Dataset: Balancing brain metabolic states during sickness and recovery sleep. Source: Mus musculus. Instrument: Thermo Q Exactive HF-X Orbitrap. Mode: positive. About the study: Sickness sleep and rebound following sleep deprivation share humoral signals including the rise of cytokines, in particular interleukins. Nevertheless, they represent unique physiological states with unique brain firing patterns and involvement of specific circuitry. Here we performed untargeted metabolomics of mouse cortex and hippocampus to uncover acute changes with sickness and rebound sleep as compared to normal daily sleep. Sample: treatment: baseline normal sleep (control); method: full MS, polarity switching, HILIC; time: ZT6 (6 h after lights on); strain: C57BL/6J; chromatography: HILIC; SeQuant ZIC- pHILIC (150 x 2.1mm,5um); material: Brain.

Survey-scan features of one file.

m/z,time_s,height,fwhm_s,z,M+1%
135.1015,780,2.7e6,6,-,-
141.1274,780,1.2e5,8,-,-
212.0902,781,4.1e5,17,-,-
125.1073,781,1.6e5,20,-,-
85.0508,781,1.4e5,136,-,-
352.9234,782,6.1e5,25,-,-
905.7732,782,1.4e5,79,-,-
133.1012,782,1.4e5,21,-,-
97.1012,783,1.2e5,21,-,-
176.9520,784,1.0e6,16,-,-
336.9146,784,5.7e5,8,-,-
193.9761,784,3.9e5,21,-,-
352.8816,784,3.8e5,21,-,-
319.8880,784,1.8e5,8,-,-
671.8158,784,1.5e5,9,-,-
581.8102,784,1.3e5,18,-,-
176.2886,784,1.2e5,11,-,-
212.0891,786,4.6e5,39,-,-
193.9931,786,4.1e5,22,-,-
212.0703,786,3.7e5,21,-,-
512.8787,786,1.3e5,9,-,-
135.1015,787,2.7e6,6,-,-
495.8520,787,1.3e5,10,-,-
236.2219,787,1.2e5,35,-,-
176.9893,788,8.9e5,4,-,-
530.8779,788,1.1e5,35,-,-
176.9840,789,2.0e5,19,-,-
352.9882,790,3.5e5,15,-,-
234.1851,790,1.4e5,69,-,-
150.1124,790,1.1e5,127,-,-
132.1019,791,2.5e6,11,-,-
176.9902,791,9.3e5,8,-,-
212.1196,791,3.6e5,12,-,-
95.9965,791,2.1e5,9,-,-
157.1698,791,1.2e5,7,-,-
193.9929,792,3.8e5,18,-,-
194.0191,792,3.5e5,12,-,-
572.8151,793,1.2e5,53,-,-
553.8452,795,1.6e5,77,-,-
352.9246,796,5.6e5,29,-,-
